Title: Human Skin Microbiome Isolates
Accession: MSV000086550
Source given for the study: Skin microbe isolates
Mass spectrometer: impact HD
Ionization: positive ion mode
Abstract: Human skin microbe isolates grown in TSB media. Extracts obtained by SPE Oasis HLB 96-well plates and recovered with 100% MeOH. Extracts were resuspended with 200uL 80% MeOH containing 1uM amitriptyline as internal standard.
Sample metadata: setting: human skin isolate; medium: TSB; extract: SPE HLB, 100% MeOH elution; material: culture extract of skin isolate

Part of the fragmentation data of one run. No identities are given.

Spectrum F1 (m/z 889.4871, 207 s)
383.2217	999
229.1391	347
627.3499	311
384.2254	206
889.4880	183
286.1640	134
217.1167	130
628.3528	124
245.1133	119
263.1260	115
360.1830	89
235.1288	63
155.0592	62
530.2972	59
399.1965	49
365.2110	44
230.1422	43
337.2133	37
70.0315	36
887.4713	35
385.2279	35
790.4191	29
480.2735	26
211.1268	26
629.3535	25
244.1142	24
270.1325	24
287.1689	23

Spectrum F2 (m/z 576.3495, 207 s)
404.7199	999
405.2219	598
183.1291	519
390.7218	507
231.1540	448
86.0655	415
211.1272	359
229.1391	358
70.0313	323
263.1242	314
391.2236	299
461.2638	283
155.0589	281
447.2671	259
474.7376	243
120.0545	194
405.7190	192
136.0514	175
447.7671	174
356.1906	170
147.0522	157
129.0769	154
169.1125	148
360.1840	140
331.1875	139
475.2394	136
461.7672	133
517.8104	131

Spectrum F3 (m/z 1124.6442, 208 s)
926.5032	999
1124.6461	621
927.4998	572
583.3246	443
781.4662	420
782.4675	215
928.5028	198
584.3175	171
244.1130	168
344.1722	165
342.1735	149
455.2606	133
189.0683	131
472.2347	106
783.4657	104
653.4029	102
360.1829	88
454.2206	86
245.1056	84
929.5136	81
230.0985	80
211.1264	74
341.1707	73
594.3225	70
226.1024	70
585.3207	69
217.1138	68
682.3970	64

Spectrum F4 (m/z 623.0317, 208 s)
623.0326	999
540.0042	883
477.9855	321
558.0154	294
475.9895	195
393.9636	193
455.9833	140
413.9710	114
415.9668	111
541.0071	101
331.9430	91
169.1127	82
229.1390	79
351.9510	78
289.9315	64
351.1952	62
457.9786	59
197.1100	54
70.0317	43
395.9599	39

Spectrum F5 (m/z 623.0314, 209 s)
623.0320	999
540.0040	965
477.9858	371
558.0155	337
475.9899	208
393.9640	199
455.9831	178
415.9669	137
413.9704	134
331.9432	127
229.1385	106
541.0069	100
351.9512	84
169.1122	78
289.9300	73
70.0316	72
197.1093	61
457.9802	52
353.9465	48
373.9576	45
395.9593	43
478.9860	43
329.9478	41
212.0855	40
269.9243	38
290.9169	38

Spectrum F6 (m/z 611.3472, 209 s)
245.0981	999
296.1852	205
197.1098	190
583.3220	189
169.1119	130
86.0657	110
70.0314	107
229.1398	107
342.1723	105
455.2617	101
246.1010	101
395.2573	101
120.0538	94
263.1242	81
116.0439	66
201.1046	66
183.1300	65
472.2877	57
584.3217	55
129.0757	51
427.2651	50
181.0777	49
148.0379	49
155.0587	45
212.0850	44
227.0870	43
211.1259	42
492.3130	41

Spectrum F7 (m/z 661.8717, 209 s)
245.0981	999
229.1388	452
360.1824	380
263.1241	317
583.3229	235
183.1306	230
244.1141	203
86.0648	191
70.0314	175
211.1274	168
246.1026	155
129.0771	150
496.3111	146
120.0545	143
136.0508	136
116.0439	135
298.1683	129
230.0987	122
189.0661	114
584.3235	110
226.1015	108
397.2404	105
217.1168	105
342.1732	104
127.0611	99
227.0866	99
197.1116	96
455.2605	95

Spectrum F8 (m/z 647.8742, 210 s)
360.1834	999
263.1250	592
645.3224	305
361.1887	224
229.1390	148
183.1290	141
70.0311	135
646.3273	133
264.1272	131
120.0536	119
136.0506	102
244.1146	100
211.1260	95
195.0946	84
116.0442	83
86.0654	81
541.2956	80
217.1170	78
532.2355	77
129.0772	76
143.0944	75
115.0591	73
155.0591	71
296.1842	69
197.1097	66
523.2859	64
169.1120	62
326.2006	58

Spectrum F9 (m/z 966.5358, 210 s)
360.1833	999
361.1866	199
508.2735	197
409.2022	148
263.1251	132
607.3442	86
509.2766	56
381.2058	42
459.2554	39
480.2769	39
608.3480	33
410.2045	30
362.1900	29
169.1131	24
264.1281	22

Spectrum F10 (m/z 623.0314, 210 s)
623.0321	999
540.0041	925
477.9861	380
558.0153	310
393.9633	207
475.9888	189
455.9828	159
413.9705	128
415.9666	118
331.9439	98
541.0063	93
351.9508	84
289.9308	62
457.9806	56
353.9474	42

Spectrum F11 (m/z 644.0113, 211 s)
263.1253	999
360.1843	988
183.1295	415
86.0665	408
129.0769	399
171.0565	344
70.0308	339
120.0545	330
155.0593	314
229.1402	308
197.1094	280
116.0442	258
136.0505	215
211.1275	202
127.0616	195
169.1113	195
84.0499	189
244.1144	187
264.1261	177
110.0430	173
227.0867	169
644.0129	168
143.0932	160
115.0584	157
199.0913	155
361.1859	147
226.1372	146
245.1125	145

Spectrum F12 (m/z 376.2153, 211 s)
174.1076	999
263.1249	406
231.1335	359
106.0378	286
217.1168	227
118.0373	203
120.0548	143
110.0444	124
175.1101	122
180.0942	112
70.0316	99
129.0756	84
91.0254	82
259.1293	60
264.1323	56
136.0513	53
115.9371	52
132.0568	46
127.0615	46
164.0540	46
79.0224	44
146.0336	42
293.1875	41
152.0598	40
155.0589	40
130.0762	39
218.1160	38
141.0779	37

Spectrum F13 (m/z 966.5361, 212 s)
360.1833	999
361.1866	216
508.2734	208
409.2026	150
263.1257	147
607.3445	85
509.2765	55
381.2055	49
480.2790	47
459.2553	35
410.2049	33
608.3495	30
362.1905	28
169.1118	24
310.1293	23
264.1286	22

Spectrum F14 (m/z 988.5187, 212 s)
988.5183	999
360.1832	59
263.1272	24
361.1865	21
841.4440	19
944.4875	16
189.0686	12
244.1164	11
482.2918	11
211.1264	10
229.1396	10
842.4536	9
155.0596	8
960.4579	8
945.4886	7
197.1095	7
508.2770	6
341.1710	6
409.2039	6
601.3348	6
245.0998	6
776.4371	6
171.0564	6
726.4267	5
961.4579	5
120.0549	5
481.2375	5
365.2129	5

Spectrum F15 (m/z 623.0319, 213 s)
623.0316	999
540.0043	888
477.9865	388
558.0152	270
393.9638	219
475.9897	204
455.9822	186
413.9709	130
415.9675	123
541.0072	115
331.9444	104
351.9509	76
457.9792	63
289.9320	51
291.9266	44
287.9359	41

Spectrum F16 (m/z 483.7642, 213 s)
263.1256	999
360.1834	857
296.1840	658
169.1133	586
197.1099	576
395.2587	531
409.2029	494
70.0317	471
381.2086	337
120.0543	333
361.1885	283
129.0766	256
310.1284	236
264.1274	232
215.1216	218
86.0657	207
367.2643	198
185.0738	188
136.0519	185
297.1861	179
140.0459	166
183.1297	165
226.1404	156
217.1166	155
410.2045	147
273.1483	143
294.1680	136
393.2437	136

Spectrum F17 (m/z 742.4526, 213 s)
211.1269	999
183.1300	857
441.3025	770
229.1389	606
155.0590	583
169.1120	548
324.2178	387
338.1258	319
742.4531	315
437.1977	301
302.1383	260
399.1955	255
231.1546	246
512.2856	238
409.2025	237
442.3059	237
625.3726	233
284.1271	226
484.2886	220
127.0612	200
70.0316	193
263.1253	187
120.0546	186
189.0675	182
371.2022	177
197.1094	165
217.1171	158
245.1126	147

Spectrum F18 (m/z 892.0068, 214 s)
292.1171	999
892.0068	823
421.1662	797
342.2295	446
136.0508	384
681.4224	354
183.1295	317
211.1273	313
681.9205	292
181.0779	277
197.1092	259
730.3807	248
169.1123	209
293.1204	203
422.1681	199
360.1830	189
275.0901	168
745.9424	165
263.1254	158
244.1133	155
189.0675	150
617.2938	146
326.1618	134
787.4060	130
229.1386	127
329.1364	125
825.9637	119
310.2035	118

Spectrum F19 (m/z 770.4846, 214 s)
473.2723	999
474.2755	285
376.2154	126
199.1255	94
475.2779	62
572.3408	62
245.1141	61
279.1565	52
360.1842	45
120.0545	42
217.1166	41
770.4839	41
171.1283	40
197.1092	36
342.1727	35
263.1247	32
195.0936	28
377.2198	26
126.0294	25
70.0314	25
229.1391	24
169.1128	24
183.1307	22
298.2009	21

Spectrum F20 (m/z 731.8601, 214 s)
263.1248	999
226.1392	232
264.1281	185
217.1163	162
70.0314	141
229.1381	115
340.1240	112
120.0557	90
244.1149	89
714.3849	87
155.0591	83
360.1848	82
644.0148	77
245.1057	75
86.0653	70
166.0647	67
129.0768	67
169.1131	65
227.0850	58
197.1119	56
326.1613	53
136.0525	53
183.1310	52
326.1981	51
215.1221	49
715.3947	47
585.3380	46
181.0817	44

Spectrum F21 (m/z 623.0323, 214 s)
623.0319	999
540.0045	915
477.9857	321
558.0155	271
393.9631	192
455.9828	183
475.9904	177
415.9662	113
331.9442	110
413.9706	101
541.0082	99
351.9516	80
289.9309	50
457.9792	46
478.9851	45
353.9468	41

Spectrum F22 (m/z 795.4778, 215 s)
795.4769	999
231.1543	570
441.3021	457
280.1525	400
86.0653	366
211.1259	356
326.1605	318
183.1288	277
393.2430	258
439.2507	250
680.3922	226
680.8959	214
199.0893	211
421.2399	203
478.2632	197
566.3165	194
736.9352	194
324.2181	186
209.0754	185
227.0861	176
70.0316	176
308.1496	171
737.4376	167
496.2730	160
614.8452	149
442.3050	142
169.1124	135
552.3203	129

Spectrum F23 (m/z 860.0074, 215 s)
860.0067	999
169.1123	749
730.9548	696
441.3016	600
258.0942	587
231.1551	585
731.4573	577
197.1104	516
437.1982	492
230.0978	438
850.5017	398
615.8696	397
616.3710	361
211.1273	361
310.2016	345
851.0062	287
324.2177	275
409.2019	268
86.0649	263
183.1295	261
567.3120	251
338.1266	248
731.9591	242
744.9211	241
672.9169	233
455.2127	227
360.1847	224
263.1269	216

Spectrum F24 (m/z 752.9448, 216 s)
360.1835	999
263.1249	288
361.1868	245
264.1278	56
751.4368	43
362.1899	43
638.3524	34
211.1270	32
459.2553	31
169.1128	23
229.1378	22
70.0319	21
308.1867	20
195.0940	20

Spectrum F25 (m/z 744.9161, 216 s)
229.1388	999
189.0688	864
473.2706	680
169.1133	590
474.2709	489
437.1967	419
244.1145	394
70.0312	330
263.1264	330
120.0541	321
211.1276	320
409.1996	300
197.1113	293
86.0650	292
231.1529	278
338.1253	268
155.0589	252
360.1815	229
183.1297	227
245.1100	220
129.0759	206
742.4517	203
550.2864	200
376.2114	180
230.0980	167
116.0428	161
115.0587	152
215.1207	149

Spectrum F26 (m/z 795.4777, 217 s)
795.4772	999
231.1543	766
441.3018	489
280.1533	391
211.1263	349
86.0655	332
393.2424	327
183.1293	300
439.2512	294
326.1609	293
680.3925	277
199.0896	238
478.2628	233
680.8954	233
227.0868	231
421.2393	228
324.2195	220
209.0742	220
308.1493	202
736.9354	180
566.3184	178
552.3196	166
70.0318	165
737.4379	157
197.1096	151
566.8182	149
614.8455	149
496.2724	148

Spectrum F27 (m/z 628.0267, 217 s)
136.0509	999
292.1179	965
231.1544	710
86.0651	591
181.0777	571
421.1674	543
169.1117	371
275.0905	340
183.1291	305
197.1097	288
70.0318	265
293.1213	220
211.1270	167
118.0599	164
258.0949	156
422.1678	128
617.2943	123
510.8013	119
310.2029	117
404.1366	99
264.1229	96
232.1566	95
598.8253	86
263.1235	83
229.1393	80
137.0538	78
511.3014	75
616.3760	72

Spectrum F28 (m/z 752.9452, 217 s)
360.1833	999
263.1254	302
361.1867	233
751.4381	50
264.1284	41
638.3518	40
362.1896	32
459.2546	29
197.1094	26
211.1277	26
195.0934	23
409.2410	21
183.1295	20

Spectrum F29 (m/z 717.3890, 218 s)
245.0979	999
409.2029	460
508.2732	420
583.3242	378
189.0672	289
229.1380	281
381.2054	211
169.1132	210
86.0648	199
263.1250	178
584.3194	170
480.2764	162
509.2734	155
246.1008	142
70.0320	131
607.3477	128
410.2073	127
455.2603	123
310.1303	122
244.1143	115
342.1773	113
120.0531	112
183.1290	103
171.0560	92
197.1107	86
292.1173	84
129.0771	83
230.0964	82

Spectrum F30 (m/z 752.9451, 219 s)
360.1834	999
263.1252	306
361.1871	238
751.4365	59
264.1277	56
638.3513	36
211.1264	30
169.1129	29
362.1896	29
70.0318	29
459.2550	28
183.1295	27
197.1086	25
195.0939	23

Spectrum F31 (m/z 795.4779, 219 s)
231.1551	999
795.4740	950
441.3042	659
183.1306	516
211.1260	505
280.1516	504
326.1620	489
263.1253	463
199.0897	403
393.2473	399
229.1383	365
197.1107	339
227.0864	332
478.2651	325
70.0316	322
189.0677	322
244.1145	317
86.0654	316
439.2488	304
360.1838	287
680.3958	281
209.0747	265
308.1531	260
566.3195	257
72.0471	252
171.0429	252
680.8975	243
120.0537	232

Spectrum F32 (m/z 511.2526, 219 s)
227.1014	999
255.0983	882
283.0948	218
228.1048	209
256.1013	179
130.0396	119
229.1396	100
284.0976	48
70.0312	47
120.0538	37
183.1297	25
131.0434	20

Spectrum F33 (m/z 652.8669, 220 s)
409.2019	999
508.2743	818
583.3220	812
169.1126	646
381.2063	532
116.0436	510
455.2603	467
310.1281	385
342.1721	376
410.2054	303
227.0873	300
584.3273	278
480.2779	264
607.3469	228
226.1020	227
509.2770	206
120.0534	195
197.1113	190
456.2639	188
427.2661	179
217.1175	155
245.1064	152
70.0318	151
296.1877	138
292.1172	136
229.1376	128
263.1267	126
472.2883	121

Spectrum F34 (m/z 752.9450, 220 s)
360.1829	999
263.1255	370
361.1858	293
264.1299	63
751.4402	60
70.0318	53
638.3498	52
362.1891	51
189.0670	51
169.1129	48
229.1383	42
459.2534	42
86.0652	37
244.1148	34
120.0540	34
211.1280	33
183.1302	33
197.1092	30
171.0543	28
195.0916	26
136.0504	26
639.3477	23
308.1864	21
555.2657	20

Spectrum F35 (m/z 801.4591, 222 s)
437.1976	999
342.2295	760
169.1123	686
409.2028	568
338.1251	485
183.1299	402
550.2825	373
211.1268	328
438.2023	306
607.3073	177
343.2324	171
197.1102	162
551.2889	146
263.1255	123
799.4825	117
681.4205	115
410.2041	112
681.9218	107
70.0310	103
86.0654	96
339.1299	96
310.2032	87
170.1164	80
608.3124	76
461.2645	76
682.4205	73
367.2272	70
155.0589	66

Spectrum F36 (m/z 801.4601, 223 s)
437.1978	999
169.1127	689
342.2292	672
409.2018	559
338.1252	463
211.1261	340
550.2844	337
183.1287	334
438.2000	224
607.3070	150
681.9214	142
343.2335	135
197.1107	131
70.0315	119
799.4822	113
681.4193	110
551.2895	107
410.2049	100
339.1284	83
583.3578	83
170.1153	82
310.2009	73
367.2263	70
461.2662	69
608.3122	67
711.3972	64
522.2911	58
643.3798	57

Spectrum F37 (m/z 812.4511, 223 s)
812.4513	999
755.9069	49
756.4064	45
437.2019	36
692.4102	34
360.1875	33
263.1281	32
169.1115	30
409.2020	29
211.1289	28
342.2296	28
86.0651	27
229.1392	27
189.0669	27
692.9127	24
231.1538	22
171.0569	21
244.1136	21
338.1314	21
183.1287	19
756.9057	19
129.0776	18
693.4153	17
155.0598	17
120.0531	17
245.0979	16
187.0887	16
810.4097	14

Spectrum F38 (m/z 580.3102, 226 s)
169.1124	999
86.0653	722
231.1545	541
118.0593	469
70.0317	426
500.2841	397
424.2087	317
338.1252	269
197.1103	257
213.0698	245
195.0582	237
167.0600	207
241.0685	173
500.9514	161
478.2291	155
183.1299	150
72.0473	148
433.8732	148

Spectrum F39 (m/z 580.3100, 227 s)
169.1126	999
86.0653	754
231.1538	495
70.0318	458
118.0596	289
195.0570	268
424.2079	267
500.2831	266
197.1105	235
338.1253	213
167.0606	196
84.0127	190
263.1252	179
183.1290	178
213.0687	176
409.1994	163
241.0678	159
433.8748	151
478.2312	150
499.2418	144
170.1159	136

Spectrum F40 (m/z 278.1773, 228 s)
191.0662	999
233.1166	844
218.0922	722
117.0431	652
105.0415	591
205.0829	587
278.1772	458
91.0239	440
155.0629	414
179.0650	378
204.0747	316
178.0574	315
203.0673	270
192.0719	239
129.0443	231
193.0817	158
234.1202	130
219.0951	111
115.0272	109
217.0844	106
141.0458	99
206.0865	85
84.0493	64
190.0584	54
156.0670	47
231.1013	47
207.0984	45
153.0472	45

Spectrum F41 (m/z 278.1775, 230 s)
191.0665	999
233.1165	765
218.0920	689
117.0431	667
105.0415	576
205.0831	541
91.0239	495
155.0630	394
278.1772	377
179.0650	372
204.0749	334
203.0674	312
178.0576	275
192.0720	224
129.0445	219
193.0816	165
115.0271	131
234.1199	107
219.0961	96
217.0837	95
141.0458	92
206.0859	79
84.0494	72
190.0582	56
118.0464	56
231.1011	48
207.0984	45
180.0681	44

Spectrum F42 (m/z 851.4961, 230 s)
437.1978	999
231.1542	628
409.2027	545
550.2858	491
169.1128	490
441.3001	440
211.1269	332
338.1263	327
438.1997	228
183.1285	207
324.2185	198
86.0656	190
607.3102	165
410.2043	162
508.2750	153
442.3082	143
551.2864	139
70.0315	132
630.8372	126
197.1105	114
679.3672	107
735.9142	96
517.8085	85
730.9517	85
616.3727	80
189.0674	79
608.3094	78
792.4536	77

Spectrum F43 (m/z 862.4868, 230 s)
862.4856	999
859.4343	139
858.9276	94
473.2722	71
263.1261	64
742.4510	62
169.1128	61
86.0654	56
189.0663	55
859.9279	54
409.2031	53
244.1154	48
858.4326	48
229.1375	47
344.1724	47
437.1969	47
812.9634	40
226.1030	40
741.9484	37
183.1292	37
812.4428	37
70.0301	35
360.1880	34
860.9146	34
342.1666	33
127.0603	30
245.1031	30
120.0553	29

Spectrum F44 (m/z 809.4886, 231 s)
473.2715	999
474.2750	301
360.1852	195
376.2141	107
70.0310	77
342.1726	76
263.1249	75
169.1133	68
475.2810	68
229.1387	63
86.0643	61
326.1955	60
572.3455	60
120.0541	59
245.1121	58
361.1905	56
211.1263	55
244.1131	50
189.0693	50
155.0575	48
638.3535	48
171.0561	48
279.1574	47
807.4262	46
230.0998	36
377.2172	36
573.3353	34
197.1083	34

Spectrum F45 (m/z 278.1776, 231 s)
191.0662	999
233.1163	739
117.0431	672
218.0922	661
105.0413	651
205.0828	530
91.0240	505
155.0630	417
179.0650	349
278.1772	337
204.0747	328
203.0677	291
178.0578	259
129.0445	238
192.0724	230
193.0815	157
115.0274	135
219.0954	103
217.0841	95
234.1199	93
141.0461	76
84.0495	68
206.0866	68
190.0583	54
118.0463	52
153.0472	47
180.0688	47
207.0968	46

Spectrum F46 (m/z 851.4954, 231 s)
437.1992	999
409.2025	737
231.1532	702
550.2864	549
169.1128	543
441.3033	533
338.1266	439
211.1265	354
183.1293	290
324.2176	228
508.2747	225
438.2008	201
263.1272	167
189.0672	166
607.3129	153
410.2072	147
517.8073	146
442.3059	145
551.2892	144
730.9536	140
86.0668	139
197.1099	137
244.1140	135
630.8366	134
735.9047	126
616.8445	122
679.3724	121
631.3441	119

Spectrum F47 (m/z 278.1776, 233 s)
191.0663	999
233.1165	882
117.0425	703
218.0916	693
91.0238	579
205.0833	540
105.0415	520
155.0631	442
178.0575	389
203.0675	371
179.0644	364
278.1775	295
204.0749	289
192.0717	224
129.0443	214
193.0790	188
141.0476	160
115.0262	124
234.1191	122
217.0856	121
219.0917	104
251.0662	82
106.0450	81
103.0254	77
84.0490	65
206.0852	64
207.0962	52
118.0468	46

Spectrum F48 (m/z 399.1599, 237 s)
266.1158	999
185.0509	303
213.0489	172
267.1176	160
248.1038	141
167.0382	115
195.0373	62
186.0538	60
249.1064	38
294.1113	35
148.9878	26
214.0546	26
181.0566	24

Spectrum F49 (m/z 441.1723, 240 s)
266.1157	999
213.0477	263
185.0515	239
267.1205	235
280.1342	234
167.0387	136
129.0770	135
296.0924	113
110.0435	101
281.1320	81
294.1100	80
120.0531	72
195.0354	65
248.1078	62
297.0919	62
226.1391	58
214.0493	56
308.1266	46
324.0862	46
168.0930	43
186.0551	42
212.0623	42
195.0659	40
263.1304	33
254.1362	32
268.1206	31
292.0960	31
211.1324	31

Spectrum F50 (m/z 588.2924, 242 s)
263.1257	999
558.0153	374
129.0759	332
86.0663	276
120.0539	219
586.0414	198
155.0588	189
226.1390	179
171.0562	164
110.0433	150
326.1610	140
186.1017	129
166.0640	119
183.1303	117
70.0311	116
264.1289	111
181.0781	109
299.1959	109
136.0527	108
169.1128	93
157.0757	86
244.1105	81
245.1110	79
127.0630	76
240.1185	76
201.1059	76
181.1115	74
224.0872	74

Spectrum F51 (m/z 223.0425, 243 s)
208.9944	999
207.0141	565
190.9815	467
130.9761	201
176.9617	180
148.9895	151
209.9965	147
208.0170	132
210.9898	107
170.9945	93
169.0125	87
73.0142	85
